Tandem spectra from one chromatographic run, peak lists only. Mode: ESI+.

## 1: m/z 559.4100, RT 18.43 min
129.9865 [56] 181.9512 [56] 192.1666 [70] 215.1387 [65] 303.2256 [64] 337.2203 [73] 349.3820 [60] 488.3225 [76] 557.4474 [329] 559.4107 [999]

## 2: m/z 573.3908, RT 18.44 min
117.9545 [74] 199.0419 [86] 223.2269 [74] 261.1379 [79] 344.1672 [74] 470.0591 [82] 470.9571 [92] 472.3317 [99] 517.1213 [92] 573.3942 [999]

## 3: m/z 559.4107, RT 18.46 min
157.0777 [32] 226.9568 [35] 251.0887 [29] 414.9899 [31] 483.3955 [29] 492.7348 [31] 502.7345 [31] 557.0454 [35] 557.4376 [59] 559.4156 [999]

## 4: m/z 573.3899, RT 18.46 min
117.0547 [80] 158.8513 [97] 173.0781 [116] 175.1299 [88] 265.9555 [83] 371.1661 [85] 484.3714 [88] 513.3892 [80] 570.3633 [85] 573.3928 [999]

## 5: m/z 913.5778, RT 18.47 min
116.9901 [88] 200.9417 [78] 497.8420 [78] 499.3486 [101] 645.3419 [171] 646.3322 [184] 647.3547 [83] 672.3525 [132] 911.5487 [97] 913.5804 [999]

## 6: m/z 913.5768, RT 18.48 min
97.0321 [101] 283.7688 [111] 299.2567 [142] 403.8114 [105] 645.3325 [166] 646.3805 [111] 671.3672 [174] 842.5427 [103] 911.5985 [154] 913.5859 [999]

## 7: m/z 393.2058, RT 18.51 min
129.9933 [89] 133.0611 [76] 138.1740 [89] 243.0924 [70] 247.1339 [73] 325.7371 [80] 339.9010 [100] 375.0723 [76] 388.6574 [71] 393.2102 [999]

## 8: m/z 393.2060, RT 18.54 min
154.0691 [138] 158.0923 [69] 239.1059 [73] 269.1429 [69] 317.2973 [77] 327.2156 [80] 383.3358 [68] 384.3535 [73] 391.3143 [114] 393.2099 [999]

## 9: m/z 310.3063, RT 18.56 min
99.9775 [36] 137.8820 [35] 156.1764 [35] 198.1872 [61] 226.2151 [57] 240.2325 [48] 254.2512 [36] 268.2994 [279] 269.3031 [53] 310.3106 [999]

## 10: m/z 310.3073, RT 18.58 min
184.1970 [29] 219.1419 [31] 240.2489 [28] 243.9557 [29] 244.8923 [29] 266.2897 [36] 268.2980 [193] 271.2002 [34] 291.8857 [37] 310.3085 [999]

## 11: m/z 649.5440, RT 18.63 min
193.2025 [377] 350.2713 [443] 367.3681 [351] 372.1829 [364] 396.2065 [609] 421.2149 [351] 438.2302 [695] 533.3684 [357] 604.8790 [377] 647.4432 [999]

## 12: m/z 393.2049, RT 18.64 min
146.1041 [108] 149.0234 [160] 158.9542 [87] 194.1721 [98] 211.0912 [83] 273.2791 [91] 280.1590 [104] 284.0837 [87] 371.8107 [85] 393.2089 [999]

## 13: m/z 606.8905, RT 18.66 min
173.0773 [420] 177.1107 [176] 193.1472 [165] 252.2698 [176] 334.2386 [210] 352.2536 [219] 571.4510 [204] 604.3914 [233] 604.4468 [247] 606.8951 [999]

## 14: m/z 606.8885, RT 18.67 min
173.0784 [469] 211.1750 [150] 334.2437 [299] 352.2432 [135] 455.2658 [146] 588.4571 [180] 595.3958 [141] 603.4291 [153] 604.4122 [364] 606.8948 [999]

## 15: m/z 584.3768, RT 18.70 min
129.9902 [83] 217.1149 [89] 283.2394 [83] 315.2254 [112] 334.2448 [78] 543.9291 [86] 567.3579 [85] 581.3788 [72] 582.4026 [138] 584.3808 [999]

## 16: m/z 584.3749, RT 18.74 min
217.1072 [39] 361.0793 [39] 373.2448 [44] 471.3431 [39] 483.3666 [43] 538.3603 [45] 581.3649 [49] 581.9141 [76] 582.3791 [76] 584.3829 [999]

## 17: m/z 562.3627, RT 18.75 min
253.2230 [111] 299.2573 [127] 457.3232 [132] 473.3112 [118] 507.8546 [125] 520.2778 [109] 559.1337 [116] 559.3810 [431] 560.5152 [229] 562.3693 [999]

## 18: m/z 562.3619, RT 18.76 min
181.0585 [50] 181.0853 [52] 225.0299 [48] 299.2569 [78] 339.2010 [47] 405.9943 [47] 467.3753 [51] 559.3780 [136] 560.3998 [184] 562.3654 [999]

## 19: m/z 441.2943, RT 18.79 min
147.1110 [49] 197.1288 [48] 303.0628 [58] 371.1665 [102] 425.8990 [64] 438.2374 [71] 438.2856 [54] 439.2423 [52] 439.4064 [58] 441.3003 [999]

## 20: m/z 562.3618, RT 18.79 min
267.2685 [45] 381.2964 [42] 519.3281 [46] 519.8635 [53] 551.3697 [61] 559.3840 [128] 559.5020 [59] 559.8857 [42] 560.3832 [116] 562.3649 [999]

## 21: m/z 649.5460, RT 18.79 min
174.0964 [298] 217.1076 [596] 349.2743 [272] 353.2171 [272] 371.1665 [387] 396.2143 [371] 438.2211 [303] 604.4784 [293] 647.4324 [999] 649.5555 [853]

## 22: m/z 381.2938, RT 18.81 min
100.0750 [75] 121.1011 [63] 158.9635 [69] 195.0387 [63] 205.0482 [79] 207.2401 [66] 226.9492 [101] 279.9396 [60] 379.2328 [117] 381.2981 [999]

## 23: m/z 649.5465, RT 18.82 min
115.0850 [502] 217.1019 [502] 226.9547 [274] 397.2233 [525] 438.2204 [394] 563.6756 [303] 610.6113 [325] 646.5481 [291] 647.4286 [999] 649.5499 [925]

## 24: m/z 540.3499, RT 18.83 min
221.1418 [45] 276.1466 [35] 441.3004 [48] 481.3363 [48] 529.8679 [39] 537.3905 [100] 537.8704 [39] 538.3782 [34] 538.4420 [33] 540.3544 [999]

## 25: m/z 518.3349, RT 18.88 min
155.0861 [91] 176.1244 [96] 232.0946 [100] 233.2270 [89] 434.6803 [116] 515.3518 [112] 515.3911 [185] 516.3695 [180] 516.4879 [145] 518.3423 [999]

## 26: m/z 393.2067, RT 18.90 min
116.0534 [45] 123.0448 [47] 136.0323 [51] 194.1387 [48] 203.1768 [48] 290.2050 [46] 309.2509 [48] 317.9424 [51] 391.2770 [81] 393.2082 [999]

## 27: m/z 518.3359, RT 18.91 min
226.9594 [78] 265.9618 [70] 333.2189 [81] 361.3163 [75] 419.1196 [76] 436.0089 [82] 478.0759 [79] 508.3687 [72] 516.3528 [170] 518.3391 [999]

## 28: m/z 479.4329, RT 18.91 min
321.3228 [142] 355.2717 [173] 421.3577 [182] 423.3651 [130] 441.2931 [197] 461.4274 [474] 462.4312 [405] 463.4712 [95] 477.4059 [115] 479.4371 [999]

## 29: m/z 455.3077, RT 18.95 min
154.8386 [44] 212.0962 [46] 320.9455 [44] 387.2547 [44] 406.3033 [42] 409.2292 [42] 411.2852 [44] 453.3122 [74] 453.3951 [43] 455.3124 [999]

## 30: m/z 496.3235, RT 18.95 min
169.1686 [84] 455.3127 [447] 456.3096 [118] 477.4273 [153] 480.4386 [84] 485.3347 [80] 494.3510 [87] 494.5425 [93] 494.5740 [140] 496.3298 [999]

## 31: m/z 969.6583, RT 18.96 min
181.9676 [133] 216.9206 [102] 227.9535 [106] 305.1840 [115] 359.8771 [110] 569.4437 [128] 966.8493 [135] 967.6426 [115] 967.9857 [104] 969.6683 [999]

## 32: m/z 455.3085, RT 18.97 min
173.0736 [23] 175.0404 [25] 277.1853 [27] 315.2758 [25] 329.1689 [28] 337.7870 [24] 365.1857 [25] 376.9866 [25] 417.3288 [28] 455.3119 [999]

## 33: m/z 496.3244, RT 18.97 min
161.1070 [79] 215.1036 [79] 226.9505 [88] 271.0987 [88] 278.2235 [96] 373.2128 [97] 455.3104 [335] 456.3209 [114] 485.3011 [79] 496.3250 [999]

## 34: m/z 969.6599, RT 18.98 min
173.0893 [101] 180.1435 [120] 257.1552 [95] 398.9978 [95] 437.1860 [113] 673.2946 [97] 726.4180 [97] 829.1000 [101] 967.7840 [113] 969.6592 [999]

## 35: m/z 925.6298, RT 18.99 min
347.2794 [71] 379.9198 [92] 381.9221 [74] 544.3044 [75] 780.6239 [74] 922.0038 [526] 923.0100 [270] 923.8514 [95] 923.9994 [181] 925.6425 [999]

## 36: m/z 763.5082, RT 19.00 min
129.9864 [80] 179.0844 [82] 219.9765 [77] 363.7985 [72] 441.2778 [79] 455.3116 [98] 488.4101 [77] 566.5322 [75] 614.9259 [84] 763.5126 [999]

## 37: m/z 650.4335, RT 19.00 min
217.1024 [97] 285.1850 [103] 396.2145 [177] 399.2322 [105] 438.2232 [130] 439.2249 [138] 441.2820 [95] 647.4329 [369] 648.4335 [231] 650.4370 [999]

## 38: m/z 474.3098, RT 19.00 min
133.0908 [70] 133.9855 [60] 304.9711 [54] 404.3628 [56] 464.3413 [55] 471.3297 [116] 471.8686 [69] 472.2231 [66] 472.3369 [147] 474.3153 [999]

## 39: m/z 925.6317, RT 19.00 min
427.2426 [60] 469.2910 [81] 499.3603 [75] 505.4066 [66] 678.9786 [66] 688.2448 [73] 789.9769 [71] 922.0093 [444] 923.0125 [152] 925.6401 [999]

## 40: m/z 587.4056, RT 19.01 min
129.9886 [87] 151.1259 [113] 178.9033 [89] 268.0562 [82] 313.1270 [80] 492.5094 [99] 527.3181 [86] 541.4150 [82] 584.4221 [82] 587.4064 [999]

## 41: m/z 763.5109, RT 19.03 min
146.1155 [73] 261.0122 [81] 328.2130 [92] 572.8646 [80] 708.7064 [80] 744.7438 [78] 759.1577 [78] 759.4894 [89] 761.3145 [80] 763.5159 [999]

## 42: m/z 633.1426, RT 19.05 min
173.0821 [36] 216.9172 [32] 246.8054 [32] 283.0402 [33] 408.2545 [34] 452.7786 [34] 569.4573 [70] 577.6625 [34] 631.4371 [235] 633.1496 [999]

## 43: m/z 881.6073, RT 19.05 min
201.1026 [52] 226.9474 [71] 385.2706 [50] 436.1129 [46] 441.2802 [44] 455.3202 [84] 459.2688 [44] 763.4415 [44] 879.9004 [46] 881.6133 [999]

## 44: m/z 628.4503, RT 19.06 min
223.0669 [360] 225.0385 [280] 299.0551 [322] 312.3000 [424] 340.3656 [420] 355.0742 [379] 371.0992 [999] 372.1029 [272] 626.8983 [314] 628.4539 [904]

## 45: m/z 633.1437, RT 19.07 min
331.0977 [27] 372.1017 [31] 447.1111 [24] 569.4566 [54] 572.2852 [25] 599.6835 [26] 619.5807 [28] 622.0156 [24] 631.4363 [282] 633.1497 [999]

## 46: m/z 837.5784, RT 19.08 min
181.1684 [97] 228.1940 [89] 236.9781 [94] 290.1718 [106] 325.2135 [94] 455.3032 [108] 627.5179 [96] 833.7792 [118] 834.7817 [108] 837.5877 [999]

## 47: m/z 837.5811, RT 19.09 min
296.3277 [799] 357.1456 [722] 401.0255 [830] 405.2255 [768] 455.3167 [814] 712.4659 [753] 753.8237 [722] 777.7045 [753] 818.7967 [722] 834.7548 [999]

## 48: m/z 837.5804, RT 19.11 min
249.1066 [28] 446.8240 [27] 753.1128 [28] 833.6132 [33] 833.7653 [35] 834.7629 [41] 834.8111 [28] 835.7201 [28] 835.7628 [29] 837.5915 [999]

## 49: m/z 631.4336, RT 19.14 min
145.9909 [100] 156.9984 [108] 157.1181 [100] 184.9033 [112] 449.9886 [102] 489.4330 [108] 611.4679 [102] 628.4533 [330] 629.4589 [265] 631.4354 [999]

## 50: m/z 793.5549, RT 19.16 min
311.9736 [52] 376.9486 [46] 379.3025 [70] 401.9858 [52] 511.2593 [55] 523.3914 [64] 687.1450 [54] 791.1057 [51] 791.7266 [193] 793.5632 [999]

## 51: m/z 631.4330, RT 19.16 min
123.1157 [81] 129.9957 [81] 173.0802 [169] 272.2014 [75] 295.1530 [80] 610.4293 [95] 628.4532 [199] 629.4345 [145] 629.4808 [102] 631.4369 [999]

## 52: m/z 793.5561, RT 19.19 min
191.0947 [65] 331.2199 [58] 337.0885 [62] 381.2913 [67] 539.4210 [61] 542.4067 [97] 614.3832 [69] 777.6790 [62] 791.7253 [208] 793.5596 [999]

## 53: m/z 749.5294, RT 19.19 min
202.1567 [56] 233.9143 [71] 424.2981 [61] 442.2903 [53] 450.8325 [65] 452.3848 [52] 535.9550 [54] 553.3967 [55] 610.8018 [61] 749.5328 [999]

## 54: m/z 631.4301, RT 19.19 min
145.9928 [104] 183.0966 [92] 359.2346 [95] 374.2367 [86] 454.2154 [99] 607.2310 [97] 628.4538 [306] 629.4537 [337] 629.5564 [104] 631.4364 [999]

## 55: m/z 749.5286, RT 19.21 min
80.8675 [37] 257.1327 [38] 323.7175 [50] 373.9473 [35] 477.2535 [37] 530.4993 [35] 615.4916 [45] 746.6840 [41] 747.8320 [34] 749.5372 [999]

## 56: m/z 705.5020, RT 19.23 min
268.1477 [79] 269.2145 [69] 323.1631 [81] 435.1286 [69] 456.3307 [76] 518.1856 [73] 590.4720 [75] 606.6333 [71] 650.4454 [66] 705.5078 [999]

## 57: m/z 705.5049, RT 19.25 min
221.2219 [33] 409.3183 [35] 489.3009 [34] 650.4332 [39] 701.3697 [35] 701.5688 [49] 702.5647 [64] 703.4648 [69] 703.5797 [73] 705.5107 [999]

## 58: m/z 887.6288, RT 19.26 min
272.1756 [91] 315.1552 [76] 353.2031 [79] 386.2297 [78] 455.3132 [999] 456.3154 [498] 883.6216 [78] 883.7969 [104] 885.5642 [97] 885.7675 [103]

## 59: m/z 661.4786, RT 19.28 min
189.1712 [58] 320.1865 [56] 342.2431 [64] 342.2725 [55] 461.3964 [60] 513.3453 [62] 611.4774 [57] 643.5814 [64] 659.4674 [103] 661.4857 [999]

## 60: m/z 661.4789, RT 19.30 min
158.9669 [46] 186.1283 [49] 347.1981 [44] 367.0329 [43] 475.3777 [47] 503.7441 [39] 543.3115 [39] 545.3501 [46] 659.4556 [45] 661.4846 [999]

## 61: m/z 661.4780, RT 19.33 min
151.1263 [49] 175.1369 [61] 217.1036 [50] 230.1283 [48] 261.1364 [69] 367.1936 [48] 609.7216 [48] 640.4169 [51] 659.5275 [66] 661.4857 [999]

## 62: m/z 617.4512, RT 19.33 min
173.0766 [697] 177.0371 [658] 227.1429 [697] 251.2723 [776] 304.9719 [815] 433.3965 [658] 526.4149 [684] 613.5117 [644] 615.3863 [999] 615.4503 [947]

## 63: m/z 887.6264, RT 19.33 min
204.8631 [79] 362.9192 [70] 427.2561 [70] 455.3122 [999] 456.3172 [588] 469.3324 [105] 650.4382 [100] 727.5947 [70] 818.6243 [70] 885.7178 [64]

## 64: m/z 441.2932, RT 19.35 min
296.3171 [71] 371.1635 [105] 383.3452 [69] 421.3546 [93] 422.3650 [120] 438.2483 [77] 438.2550 [114] 438.4121 [98] 439.2414 [81] 441.2983 [999]

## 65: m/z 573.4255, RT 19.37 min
154.0595 [52] 272.1689 [55] 346.6687 [49] 423.7831 [55] 485.7893 [51] 530.4600 [54] 570.4634 [70] 571.4247 [65] 571.4835 [75] 573.4311 [999]

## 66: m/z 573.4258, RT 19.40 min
200.9534 [73] 201.0663 [40] 233.1331 [43] 352.3240 [46] 451.2011 [50] 513.3316 [46] 544.3053 [51] 571.5148 [58] 571.8558 [41] 573.4324 [999]

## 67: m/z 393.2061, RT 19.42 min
190.1659 [68] 203.8840 [59] 225.0983 [52] 243.9372 [64] 279.2071 [56] 333.1755 [61] 350.1824 [60] 354.8835 [58] 391.3110 [59] 393.2081 [999]

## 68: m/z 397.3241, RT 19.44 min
121.0637 [76] 243.9465 [91] 259.9492 [82] 263.1294 [94] 296.2993 [84] 298.1385 [76] 379.2315 [92] 390.7045 [78] 394.2213 [71] 397.3263 [999]

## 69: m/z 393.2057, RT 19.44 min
171.1519 [57] 181.9458 [56] 226.9492 [50] 232.2311 [67] 251.2088 [51] 304.0857 [59] 352.2227 [51] 391.0272 [70] 391.2870 [58] 393.2096 [999]

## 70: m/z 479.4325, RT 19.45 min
131.0871 [122] 225.1436 [153] 243.9590 [114] 321.3248 [236] 421.3575 [331] 441.2910 [151] 461.4242 [459] 462.4293 [412] 463.4433 [178] 479.4372 [999]

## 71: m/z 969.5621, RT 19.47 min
241.7724 [82] 242.9251 [84] 379.9453 [90] 833.1176 [90] 900.4275 [93] 901.5815 [999] 902.6011 [249] 903.5993 [128] 967.6883 [126] 967.7943 [121]

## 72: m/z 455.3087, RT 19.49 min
133.0128 [46] 161.8555 [50] 322.3582 [46] 396.3106 [43] 411.2437 [52] 423.0976 [45] 429.2402 [50] 453.3110 [46] 453.8006 [47] 455.3118 [999]

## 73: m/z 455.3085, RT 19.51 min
171.0606 [54] 263.9596 [64] 369.4464 [65] 451.7585 [79] 452.3044 [63] 452.3564 [51] 452.7828 [55] 453.2852 [82] 453.3675 [55] 455.3124 [999]

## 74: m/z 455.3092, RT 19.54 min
181.9485 [89] 185.8866 [69] 294.1584 [74] 328.1303 [73] 347.3834 [66] 357.1367 [71] 400.1238 [73] 438.1313 [67] 452.4274 [69] 455.3138 [999]

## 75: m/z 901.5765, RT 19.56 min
456.3263 [24] 631.3269 [29] 632.3271 [23] 645.3427 [100] 646.3496 [40] 659.3596 [96] 660.3617 [23] 897.5916 [19] 899.7689 [17] 901.5834 [999]

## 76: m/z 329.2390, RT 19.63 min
121.0420 [95] 180.0717 [84] 230.1826 [76] 231.0743 [91] 248.1930 [80] 251.9289 [95] 284.1614 [82] 312.1389 [82] 327.2193 [82] 329.2402 [999]

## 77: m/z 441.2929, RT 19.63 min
97.0126 [84] 213.0684 [82] 232.1253 [94] 303.1151 [104] 371.1555 [180] 373.7212 [88] 421.3626 [144] 438.2495 [84] 438.8030 [81] 441.2970 [999]

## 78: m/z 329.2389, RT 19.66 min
170.1039 [84] 170.1324 [64] 189.0146 [73] 214.8582 [68] 256.0103 [78] 261.1321 [152] 266.2180 [89] 303.1835 [101] 310.2981 [81] 329.2421 [999]

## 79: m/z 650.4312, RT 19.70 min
173.0713 [104] 179.1061 [110] 225.2002 [108] 329.2337 [150] 396.2156 [275] 438.2327 [201] 647.4359 [265] 648.3541 [142] 648.4416 [146] 650.4382 [999]

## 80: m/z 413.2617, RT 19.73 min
189.0193 [43] 246.3123 [37] 255.1205 [37] 302.1447 [65] 307.1589 [43] 329.2441 [45] 337.6782 [42] 371.1531 [69] 411.3205 [84] 413.2662 [999]

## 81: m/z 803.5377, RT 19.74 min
151.0285 [95] 226.9577 [224] 301.1463 [188] 303.1466 [98] 413.2656 [999] 414.2721 [166] 415.2653 [111] 435.3290 [131] 650.4503 [100] 712.6777 [97]

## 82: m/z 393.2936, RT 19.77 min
89.9248 [10] 127.8825 [10] 167.0329 [16] 226.9614 [12] 242.9064 [10] 261.1991 [11] 296.2480 [11] 329.2407 [13] 368.2924 [13] 393.2980 [999]

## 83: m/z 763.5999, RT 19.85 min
89.9097 [48] 158.9644 [66] 204.0916 [47] 322.8664 [49] 327.0067 [45] 393.2957 [999] 394.2996 [216] 395.3055 [155] 396.3083 [60] 488.9520 [47]

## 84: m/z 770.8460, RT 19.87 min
158.9641 [358] 226.9513 [999] 329.2456 [121] 362.9262 [473] 430.9116 [371] 498.9010 [432] 566.8911 [162] 634.8826 [302] 635.8661 [141] 650.4357 [124]

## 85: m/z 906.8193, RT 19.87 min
226.9519 [999] 362.9307 [248] 430.9116 [216] 498.9015 [276] 566.8984 [156] 634.8793 [317] 636.8624 [115] 770.8441 [235] 902.5887 [115] 904.5865 [118]

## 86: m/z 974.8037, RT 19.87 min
226.9520 [999] 227.9553 [198] 362.9303 [356] 430.9101 [268] 498.9072 [124] 650.4373 [113] 702.8577 [135] 838.8466 [171] 902.5848 [126] 906.8246 [122]

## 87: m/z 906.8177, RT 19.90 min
158.9590 [195] 226.9506 [999] 362.9252 [292] 430.9186 [448] 498.8950 [184] 566.8980 [145] 702.8475 [154] 770.8539 [218] 902.5880 [124] 903.5876 [161]

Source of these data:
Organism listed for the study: Microbial and fungal isolates from lichen
Acquired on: maXis
Preparation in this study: Agar plugs extracted with 4:1 ethyl acetate-methanol plus 0.1% TFA, sonicated, dried, resuspended in acetonitrile; UHPLC Kinetex C18 with water/acetonitrile formic acid gradient, maXis Q-TOF, ESI positive, data-dependent MS/MS.
Material: agar culture extract
Data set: Lichen isolates
